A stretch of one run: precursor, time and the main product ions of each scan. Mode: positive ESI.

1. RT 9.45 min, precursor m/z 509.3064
ions <- data.frame(m_z = c(85.028, 109.101, 507.340, 509.308),
  I = c(18, 3, 3, 100))

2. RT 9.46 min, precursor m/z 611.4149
ions <- data.frame(m_z = c(89.058, 95.083, 104.104, 124.993, 184.070, 255.225, 275.115, 275.157, 276.160, 283.256, 293.205, 331.187, 332.187, 337.267, 338.268, 497.265, 608.378, 608.457, 609.362, 609.403, 609.454, 611.415),
  I = c(2, 2, 6, 1, 25, 1, 2, 17, 4, 2, 2, 5, 1, 3, 1, 2, 2, 10, 2, 5, 5, 100))

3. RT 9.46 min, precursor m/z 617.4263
ions <- data.frame(m_z = c(285.236, 290.925, 331.946, 333.197, 353.951, 389.226, 393.964, 413.966, 415.966, 455.976, 457.972, 475.984, 477.978, 539.934, 539.995, 558.007, 614.437, 614.721, 615.056, 615.396, 615.723, 617.428),
  I = c(2, 2, 4, 10, 2, 4, 5, 5, 5, 10, 3, 9, 7, 2, 30, 8, 2, 8, 9, 9, 4, 100))

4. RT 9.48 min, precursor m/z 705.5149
ions <- data.frame(m_z = c(86.096, 124.999, 184.070, 185.074, 186.073, 226.947, 339.285, 367.237, 368.243, 423.262, 424.269, 702.426, 702.476, 702.539, 702.785, 703.122, 703.460, 703.790, 705.516),
  I = c(3, 3, 100, 15, 2, 3, 2, 7, 2, 7, 1, 2, 2, 1, 13, 19, 23, 7, 94))

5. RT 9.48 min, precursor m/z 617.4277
ions <- data.frame(m_z = c(285.238, 289.939, 331.962, 333.196, 334.201, 389.222, 390.230, 393.965, 395.952, 413.966, 415.965, 455.981, 475.982, 477.980, 539.936, 539.996, 558.007, 614.436, 614.719, 615.057, 615.397, 617.428),
  I = c(4, 5, 3, 10, 3, 8, 3, 5, 2, 5, 4, 8, 5, 13, 3, 25, 12, 3, 8, 10, 4, 100))

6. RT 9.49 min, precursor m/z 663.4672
ions <- data.frame(m_z = c(184.073, 229.141, 283.259, 311.288, 313.267, 337.269, 338.270, 349.193, 351.207, 352.209, 407.236, 408.237, 491.369, 531.395, 534.381, 537.363, 538.369, 639.406, 639.754, 660.454, 661.452, 663.468),
  I = c(2, 2, 2, 6, 4, 4, 2, 3, 10, 2, 5, 2, 4, 5, 2, 8, 4, 3, 3, 4, 23, 100))

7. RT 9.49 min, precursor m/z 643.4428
ions <- data.frame(m_z = c(255.226, 256.232, 283.258, 284.261, 285.261, 311.257, 311.288, 312.293, 333.195, 335.215, 336.214, 389.224, 390.226, 391.236, 639.743, 640.081, 640.414, 640.576, 640.750, 641.429, 641.577, 643.443),
  I = c(19, 4, 76, 18, 2, 5, 19, 6, 12, 8, 2, 4, 2, 7, 8, 20, 12, 22, 3, 7, 11, 100))

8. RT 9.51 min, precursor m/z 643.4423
ions <- data.frame(m_z = c(255.227, 256.229, 283.257, 284.261, 311.253, 311.287, 312.291, 313.269, 333.199, 334.199, 335.214, 351.246, 389.222, 391.235, 639.747, 640.082, 640.415, 640.578, 641.080, 641.422, 641.576, 643.442),
  I = c(14, 2, 48, 12, 3, 15, 4, 2, 7, 3, 11, 2, 8, 4, 6, 11, 9, 14, 2, 3, 7, 100))

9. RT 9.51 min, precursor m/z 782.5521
ions <- data.frame(m_z = c(86.095, 124.997, 146.979, 164.989, 184.070, 185.073, 575.492, 576.496, 597.474, 598.478, 599.480, 721.465, 722.466, 723.468, 780.535, 780.831, 782.551),
  I = c(3, 2, 14, 1, 100, 6, 5, 2, 9, 5, 1, 9, 4, 2, 17, 2, 9))

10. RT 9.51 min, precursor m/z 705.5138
ions <- data.frame(m_z = c(86.095, 124.998, 184.069, 185.073, 186.073, 226.944, 339.284, 362.921, 367.238, 423.262, 533.371, 688.463, 702.432, 702.501, 702.549, 702.788, 703.119, 703.459, 703.790, 705.514),
  I = c(3, 2, 94, 9, 1, 3, 3, 1, 7, 5, 1, 1, 2, 3, 2, 27, 37, 29, 12, 100))

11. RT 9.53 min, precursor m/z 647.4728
ions <- data.frame(m_z = c(313.269, 333.195, 334.202, 335.213, 336.217, 389.218, 391.238, 392.241, 393.218, 624.736, 625.070, 643.444, 644.446, 645.335, 645.455, 647.473),
  I = c(1, 2, 1, 11, 2, 1, 6, 1, 1, 1, 1, 1, 12, 1, 18, 100))

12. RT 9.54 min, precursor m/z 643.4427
ions <- data.frame(m_z = c(227.123, 255.227, 256.228, 283.257, 284.261, 311.288, 312.293, 313.267, 333.197, 335.212, 336.215, 389.222, 390.225, 391.238, 392.245, 639.753, 640.081, 640.412, 640.575, 640.746, 641.576, 643.442),
  I = c(6, 13, 2, 39, 9, 15, 3, 3, 11, 15, 1, 7, 2, 6, 1, 4, 9, 5, 11, 2, 6, 100))

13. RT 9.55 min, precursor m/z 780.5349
ions <- data.frame(m_z = c(86.096, 124.998, 146.979, 147.984, 164.989, 184.070, 185.072, 465.229, 575.493, 576.493, 577.503, 597.473, 598.477, 599.483, 721.463, 722.466, 723.475, 759.555, 777.537, 780.536),
  I = c(3, 2, 22, 1, 1, 100, 6, 1, 6, 3, 2, 15, 6, 2, 16, 7, 3, 1, 1, 24))

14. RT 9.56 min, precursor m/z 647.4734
ions <- data.frame(m_z = c(313.268, 333.197, 334.200, 335.213, 336.214, 389.219, 390.224, 391.236, 392.242, 624.740, 625.067, 643.436, 644.339, 644.445, 645.325, 645.456, 647.473),
  I = c(2, 3, 1, 11, 3, 1, 1, 7, 2, 1, 1, 1, 1, 17, 1, 22, 100))

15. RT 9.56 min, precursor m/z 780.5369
ions <- data.frame(m_z = c(86.096, 124.997, 146.979, 164.989, 184.069, 185.071, 441.224, 465.229, 575.491, 576.494, 597.472, 598.476, 599.486, 721.464, 722.468, 723.472, 759.555, 777.559, 780.536),
  I = c(4, 2, 30, 2, 100, 8, 1, 1, 8, 4, 17, 8, 3, 19, 9, 4, 2, 1, 32))

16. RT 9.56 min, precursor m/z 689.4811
ions <- data.frame(m_z = c(184.066, 225.105, 282.274, 313.266, 314.270, 339.282, 349.188, 351.206, 352.207, 375.214, 405.218, 407.227, 447.279, 563.377, 564.377, 686.451, 687.357, 687.465, 687.742, 687.933, 689.482),
  I = c(3, 2, 3, 5, 1, 1, 2, 8, 1, 2, 2, 4, 1, 10, 2, 12, 2, 36, 1, 1, 100))

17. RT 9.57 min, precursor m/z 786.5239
ions <- data.frame(m_z = c(86.095, 124.996, 146.978, 164.007, 184.069, 185.072, 186.074, 341.299, 599.479, 600.497, 605.526, 649.501, 723.476, 724.478, 766.563, 766.831, 768.538, 782.547, 783.555, 784.482, 784.554, 786.525),
  I = c(1, 2, 3, 2, 100, 8, 3, 1, 1, 2, 1, 2, 1, 2, 1, 1, 2, 3, 9, 2, 4, 72))

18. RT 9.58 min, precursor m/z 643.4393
ions <- data.frame(m_z = c(189.106, 227.122, 255.227, 256.229, 283.257, 284.260, 285.265, 311.288, 312.291, 313.268, 333.197, 334.198, 335.213, 389.221, 391.237, 639.740, 640.078, 640.420, 640.574, 641.438, 641.579, 643.441),
  I = c(2, 9, 27, 4, 78, 16, 2, 23, 7, 5, 17, 3, 16, 9, 9, 2, 5, 3, 21, 3, 14, 100))

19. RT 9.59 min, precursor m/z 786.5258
ions <- data.frame(m_z = c(86.094, 124.998, 146.979, 164.005, 184.069, 185.072, 341.297, 577.497, 599.489, 600.490, 625.507, 642.505, 649.500, 723.474, 724.476, 747.481, 766.485, 768.549, 782.557, 783.551, 784.553, 786.526),
  I = c(2, 2, 5, 2, 100, 10, 1, 1, 2, 1, 2, 1, 2, 1, 2, 2, 1, 1, 1, 8, 4, 93))

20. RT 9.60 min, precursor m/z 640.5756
ions <- data.frame(m_z = c(227.123, 255.226, 256.230, 257.235, 265.101, 283.256, 284.261, 285.267, 311.288, 312.292, 313.269, 333.196, 334.206, 354.327, 389.221, 637.417, 638.376, 638.423, 640.576),
  I = c(5, 30, 5, 1, 4, 100, 19, 4, 35, 9, 4, 11, 1, 2, 8, 4, 1, 2, 36))

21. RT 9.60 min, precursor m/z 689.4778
ions <- data.frame(m_z = c(184.069, 250.253, 282.270, 313.268, 339.293, 341.304, 349.187, 351.206, 352.207, 375.213, 405.216, 407.232, 559.396, 561.366, 563.381, 564.385, 577.360, 685.470, 686.455, 687.466, 687.791, 689.481),
  I = c(15, 3, 4, 7, 5, 3, 5, 5, 3, 4, 3, 7, 3, 3, 15, 9, 4, 4, 18, 59, 3, 100))

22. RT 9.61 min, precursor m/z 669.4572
ions <- data.frame(m_z = c(227.121, 283.259, 309.272, 311.289, 312.288, 333.196, 334.202, 335.211, 336.213, 337.267, 338.267, 339.282, 351.244, 389.221, 390.226, 391.238, 629.366, 667.437, 669.456),
  I = c(2, 3, 1, 3, 1, 15, 3, 6, 1, 3, 1, 1, 1, 7, 2, 3, 1, 1, 100))

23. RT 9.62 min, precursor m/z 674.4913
ions <- data.frame(m_z = c(184.070, 333.197, 334.200, 335.213, 336.213, 337.222, 339.279, 389.221, 390.224, 391.236, 392.240, 670.462, 671.469, 672.333, 672.474, 674.491),
  I = c(4, 4, 3, 27, 6, 1, 3, 2, 1, 13, 3, 5, 100, 1, 43, 80))

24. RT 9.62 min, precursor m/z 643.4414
ions <- data.frame(m_z = c(255.226, 256.227, 283.257, 284.261, 285.261, 311.289, 312.290, 313.264, 333.197, 334.197, 335.211, 389.219, 391.242, 629.458, 639.741, 640.415, 640.452, 640.576, 641.388, 641.459, 641.578, 643.441),
  I = c(28, 4, 100, 21, 2, 28, 7, 4, 18, 4, 4, 10, 2, 3, 2, 2, 3, 28, 2, 3, 15, 75))

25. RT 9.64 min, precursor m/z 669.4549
ions <- data.frame(m_z = c(227.124, 283.258, 284.261, 311.288, 312.289, 333.197, 334.202, 335.210, 337.267, 338.265, 339.281, 389.222, 390.223, 391.236, 667.444, 669.456),
  I = c(2, 3, 1, 3, 1, 12, 3, 5, 2, 1, 1, 5, 2, 2, 1, 100))

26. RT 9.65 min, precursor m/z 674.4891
ions <- data.frame(m_z = c(184.069, 333.195, 334.198, 335.211, 336.214, 337.264, 339.280, 389.221, 390.224, 391.236, 392.241, 630.371, 670.466, 671.305, 671.470, 672.475, 674.489),
  I = c(2, 8, 2, 16, 2, 1, 3, 3, 1, 10, 2, 1, 3, 1, 100, 54, 53))

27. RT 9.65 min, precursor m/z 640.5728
ions <- data.frame(m_z = c(81.069, 255.226, 256.228, 283.205, 283.256, 284.260, 285.265, 311.289, 312.291, 313.272, 333.195, 334.199, 389.220, 637.431, 638.429, 638.736, 638.899, 640.573),
  I = c(1, 37, 7, 3, 100, 24, 3, 42, 9, 1, 6, 1, 8, 5, 2, 2, 5, 40))

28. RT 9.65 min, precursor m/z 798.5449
ions <- data.frame(m_z = c(86.095, 146.979, 184.069, 185.072, 612.469, 613.401, 613.468, 614.470, 615.476, 616.484, 621.475, 721.458, 737.459, 738.463, 739.472, 740.477, 745.458, 780.537, 784.556, 795.505, 796.531, 798.544),
  I = c(4, 10, 100, 5, 1, 2, 23, 9, 10, 3, 3, 2, 19, 7, 9, 5, 2, 3, 4, 3, 14, 13))

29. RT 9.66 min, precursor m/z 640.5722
ions <- data.frame(m_z = c(95.084, 255.226, 256.227, 277.205, 283.256, 284.259, 285.265, 311.287, 312.288, 313.266, 333.195, 389.219, 637.416, 638.358, 638.429, 638.744, 638.894, 640.571),
  I = c(2, 34, 7, 1, 100, 20, 2, 33, 7, 3, 11, 6, 4, 1, 4, 2, 3, 27))

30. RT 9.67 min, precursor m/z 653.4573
ions <- data.frame(m_z = c(283.254, 311.288, 317.201, 318.200, 335.252, 373.224, 389.239, 461.788, 629.403, 629.737, 649.899, 650.154, 650.411, 650.480, 650.660, 650.896, 651.445, 653.460),
  I = c(2, 3, 18, 2, 2, 7, 3, 2, 2, 2, 2, 4, 8, 9, 3, 3, 100, 63))

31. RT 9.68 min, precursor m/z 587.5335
ions <- data.frame(m_z = c(245.110, 246.114, 301.129, 558.001, 585.400, 587.536),
  I = c(5, 2, 3, 2, 30, 100))

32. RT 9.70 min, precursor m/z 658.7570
ions <- data.frame(m_z = c(184.071, 391.240, 638.925, 655.337, 655.472, 656.433, 658.758),
  I = c(3, 2, 2, 3, 6, 3, 100))

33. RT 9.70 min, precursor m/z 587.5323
ions <- data.frame(m_z = c(245.110, 275.156, 331.180, 558.003, 585.313, 585.396, 587.534),
  I = c(4, 2, 3, 1, 2, 20, 100))

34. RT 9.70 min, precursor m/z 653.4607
ions <- data.frame(m_z = c(283.254, 313.191, 317.202, 318.202, 373.228, 374.231, 454.269, 505.319, 563.360, 617.129, 629.394, 629.746, 649.475, 650.405, 650.478, 651.332, 651.443, 653.457),
  I = c(4, 3, 19, 4, 9, 3, 3, 2, 2, 2, 4, 5, 3, 6, 18, 3, 100, 40))

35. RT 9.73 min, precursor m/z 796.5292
ions <- data.frame(m_z = c(86.094, 146.979, 184.069, 185.073, 341.294, 361.270, 613.465, 614.472, 615.482, 616.482, 653.498, 653.539, 735.443, 737.457, 738.459, 739.467, 740.480, 741.428, 780.536, 781.535, 782.546, 796.527),
  I = c(4, 7, 100, 5, 2, 3, 25, 9, 6, 2, 2, 2, 2, 26, 10, 9, 3, 2, 4, 2, 2, 21))

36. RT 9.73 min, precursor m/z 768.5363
ions <- data.frame(m_z = c(109.098, 146.978, 184.069, 185.072, 203.176, 226.945, 267.261, 330.273, 341.298, 342.301, 361.264, 625.501, 627.522, 628.523, 629.529, 711.442, 765.468, 765.501, 766.155, 766.493, 766.561, 766.823),
  I = c(3, 8, 100, 5, 6, 5, 4, 4, 29, 8, 7, 6, 60, 39, 11, 4, 3, 3, 11, 16, 5, 9))

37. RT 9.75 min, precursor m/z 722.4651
ions <- data.frame(m_z = c(86.095, 184.070, 282.271, 339.278, 540.464, 578.508, 579.503, 655.480, 664.449, 719.412, 719.473, 720.475, 720.525, 722.467),
  I = c(4, 21, 3, 4, 15, 9, 3, 10, 7, 4, 12, 11, 9, 100))

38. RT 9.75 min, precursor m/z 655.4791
ions <- data.frame(m_z = c(283.256, 301.208, 315.182, 317.197, 319.219, 338.264, 359.251, 375.241, 629.410, 629.748, 630.087, 630.414, 651.446, 652.386, 652.450, 653.417, 653.748, 655.477),
  I = c(2, 3, 2, 2, 5, 2, 1, 3, 2, 4, 2, 2, 1, 3, 32, 21, 23, 100))

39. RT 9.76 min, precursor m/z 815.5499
ions <- data.frame(m_z = c(86.096, 146.978, 164.005, 184.070, 185.072, 186.121, 207.994, 389.243, 597.480, 635.463, 637.468, 721.461, 737.487, 755.491, 759.435, 760.448, 761.463, 780.532, 796.526, 812.500, 813.522, 815.546),
  I = c(3, 5, 2, 44, 3, 1, 1, 1, 2, 3, 4, 2, 2, 2, 3, 2, 4, 3, 2, 7, 8, 100))

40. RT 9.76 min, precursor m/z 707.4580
ions <- data.frame(m_z = c(184.069, 528.471, 652.455, 704.483, 704.764, 705.113, 705.505, 707.458),
  I = c(35, 7, 7, 12, 5, 5, 16, 100))

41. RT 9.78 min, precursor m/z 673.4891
ions <- data.frame(m_z = c(184.069, 333.195, 334.199, 335.213, 336.215, 339.281, 389.225, 390.229, 391.238, 392.241, 543.394, 545.369, 561.396, 563.382, 669.457, 670.461, 671.469, 673.488),
  I = c(1, 2, 1, 9, 3, 2, 1, 1, 5, 1, 1, 1, 1, 2, 1, 15, 13, 100))

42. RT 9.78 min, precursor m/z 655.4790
ions <- data.frame(m_z = c(283.260, 301.206, 315.186, 316.192, 317.202, 318.207, 319.218, 337.265, 338.270, 372.211, 375.243, 597.382, 629.415, 629.747, 630.078, 630.415, 651.451, 652.451, 653.420, 653.670, 653.750, 655.476),
  I = c(4, 5, 4, 5, 3, 2, 6, 5, 3, 2, 4, 2, 3, 7, 4, 2, 4, 54, 33, 2, 28, 100))

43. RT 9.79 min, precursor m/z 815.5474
ions <- data.frame(m_z = c(86.095, 146.981, 164.005, 184.069, 185.073, 389.242, 505.322, 635.450, 637.465, 721.460, 722.480, 759.453, 760.441, 761.461, 780.530, 781.546, 782.554, 806.549, 811.557, 812.503, 813.525, 815.548),
  I = c(1, 5, 1, 26, 3, 1, 1, 2, 4, 2, 1, 3, 1, 5, 2, 1, 1, 1, 2, 4, 5, 100))

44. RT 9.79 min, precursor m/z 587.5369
ions <- data.frame(m_z = c(275.152, 313.266, 331.181, 558.005, 585.384, 585.461, 587.537),
  I = c(3, 1, 1, 2, 4, 3, 100))

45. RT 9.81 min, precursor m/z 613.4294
ions <- data.frame(m_z = c(184.070, 221.125, 255.226, 275.155, 276.158, 283.257, 331.183, 339.286, 610.062, 611.415, 611.922, 613.432),
  I = c(2, 2, 2, 14, 3, 3, 7, 4, 2, 6, 3, 100))

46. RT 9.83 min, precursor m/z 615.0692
ions <- data.frame(m_z = c(255.230, 275.155, 276.161, 331.185, 612.419, 612.902, 613.122, 613.324, 613.433, 615.068),
  I = c(4, 24, 4, 5, 5, 4, 2, 3, 99, 100))

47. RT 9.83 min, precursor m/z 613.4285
ions <- data.frame(m_z = c(275.156, 276.158, 283.258, 331.178, 332.186, 417.251, 611.416, 613.432),
  I = c(21, 3, 7, 9, 3, 3, 7, 100))

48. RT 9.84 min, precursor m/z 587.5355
ions <- data.frame(m_z = c(584.125, 584.383, 584.637, 585.388, 585.435, 585.471, 585.716, 587.538),
  I = c(2, 3, 2, 6, 3, 6, 3, 100))

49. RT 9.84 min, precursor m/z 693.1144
ions <- data.frame(m_z = c(184.070, 185.070, 226.945, 276.227, 282.273, 283.279, 311.285, 313.272, 629.463, 689.482, 690.481, 690.917, 691.491, 693.116),
  I = c(41, 6, 4, 4, 26, 6, 5, 4, 6, 12, 18, 3, 16, 100))

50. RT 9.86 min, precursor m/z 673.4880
ions <- data.frame(m_z = c(335.213, 336.215, 339.282, 391.238, 392.241, 533.370, 559.385, 573.401, 670.462, 671.471, 673.488),
  I = c(11, 2, 2, 5, 1, 1, 1, 1, 1, 3, 100))

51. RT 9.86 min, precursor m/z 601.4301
ions <- data.frame(m_z = c(226.944, 285.240, 317.202, 318.204, 373.228, 557.495, 563.354, 598.432, 599.324, 599.411, 599.465, 599.711, 601.431),
  I = c(3, 4, 16, 4, 9, 3, 4, 2, 2, 4, 3, 3, 100))

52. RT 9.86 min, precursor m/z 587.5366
ions <- data.frame(m_z = c(275.157, 518.307, 585.317, 585.387, 585.464, 585.720, 587.539),
  I = c(2, 2, 2, 15, 7, 9, 100))

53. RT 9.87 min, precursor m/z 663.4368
ions <- data.frame(m_z = c(195.097, 226.947, 283.261, 309.272, 311.288, 405.226, 489.344, 493.379, 533.409, 660.349, 660.404, 660.476, 661.336, 661.449, 663.431),
  I = c(5, 3, 8, 3, 5, 5, 16, 3, 4, 3, 13, 10, 4, 100, 80))

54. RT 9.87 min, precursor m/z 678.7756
ions <- data.frame(m_z = c(184.068, 264.264, 311.286, 335.210, 336.216, 337.218, 340.284, 341.297, 391.243, 392.238, 393.248, 512.320, 674.494, 675.286, 675.424, 675.496, 675.744, 675.928, 676.429, 676.498, 676.708, 678.773),
  I = c(4, 2, 1, 3, 5, 3, 2, 1, 1, 4, 1, 1, 2, 2, 9, 100, 1, 2, 5, 30, 1, 27))

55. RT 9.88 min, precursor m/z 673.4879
ions <- data.frame(m_z = c(333.199, 335.212, 336.216, 339.283, 391.237, 392.240, 533.371, 559.386, 573.400, 670.459, 671.473, 673.488),
  I = c(1, 11, 2, 2, 6, 1, 1, 1, 1, 1, 7, 100))

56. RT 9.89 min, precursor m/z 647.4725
ions <- data.frame(m_z = c(313.266, 333.197, 334.199, 335.212, 336.218, 389.220, 390.228, 391.236, 392.243, 644.421, 645.458, 647.472),
  I = c(4, 10, 2, 8, 2, 7, 1, 6, 2, 1, 100, 89))

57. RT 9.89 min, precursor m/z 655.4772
ions <- data.frame(m_z = c(283.255, 301.208, 319.216, 320.225, 335.244, 336.263, 337.269, 338.273, 359.250, 375.242, 376.244, 642.655, 652.438, 653.417, 653.453, 653.663, 653.753, 653.921, 655.478),
  I = c(1, 1, 5, 2, 1, 1, 2, 1, 1, 5, 1, 1, 1, 3, 3, 2, 1, 2, 100))

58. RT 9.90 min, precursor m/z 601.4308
ions <- data.frame(m_z = c(158.962, 317.200, 373.224, 563.348, 599.474, 601.430),
  I = c(2, 11, 3, 5, 3, 100))

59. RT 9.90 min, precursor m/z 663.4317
ions <- data.frame(m_z = c(184.070, 226.941, 283.256, 309.274, 311.290, 339.275, 405.215, 467.365, 489.343, 490.338, 660.410, 660.471, 660.661, 660.927, 661.451, 663.433),
  I = c(4, 3, 5, 4, 4, 3, 5, 2, 5, 3, 10, 7, 2, 3, 66, 100))

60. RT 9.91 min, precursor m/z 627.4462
ions <- data.frame(m_z = c(226.946, 283.259, 291.184, 294.210, 311.250, 312.261, 313.261, 317.201, 318.204, 347.206, 373.224, 374.230, 624.018, 624.071, 624.399, 624.730, 625.024, 625.069, 625.307, 625.390, 625.444, 627.447),
  I = c(2, 2, 3, 2, 3, 1, 1, 14, 3, 1, 5, 2, 6, 4, 6, 3, 2, 1, 1, 1, 1, 100))

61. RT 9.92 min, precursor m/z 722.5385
ions <- data.frame(m_z = c(184.068, 226.947, 282.269, 309.290, 439.251, 540.467, 578.504, 579.511, 655.477, 656.481, 657.482, 664.457, 719.460, 720.506, 722.541),
  I = c(4, 2, 3, 2, 2, 5, 6, 2, 24, 11, 3, 6, 6, 3, 100))

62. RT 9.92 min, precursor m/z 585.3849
ions <- data.frame(m_z = c(158.959, 583.874, 585.383),
  I = c(4, 5, 100))

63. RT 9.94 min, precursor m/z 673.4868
ions <- data.frame(m_z = c(333.197, 334.201, 335.213, 336.217, 339.283, 389.222, 391.238, 392.242, 671.473, 673.487),
  I = c(11, 3, 8, 2, 4, 7, 6, 1, 100, 85))

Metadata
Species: Mus musculus
MS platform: impact
Preparation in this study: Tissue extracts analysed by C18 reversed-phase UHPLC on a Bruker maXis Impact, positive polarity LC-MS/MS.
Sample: material: uterus; method: C18 RP-UHPLC positive maXis Impact; treatment: GBS colonization
Tags: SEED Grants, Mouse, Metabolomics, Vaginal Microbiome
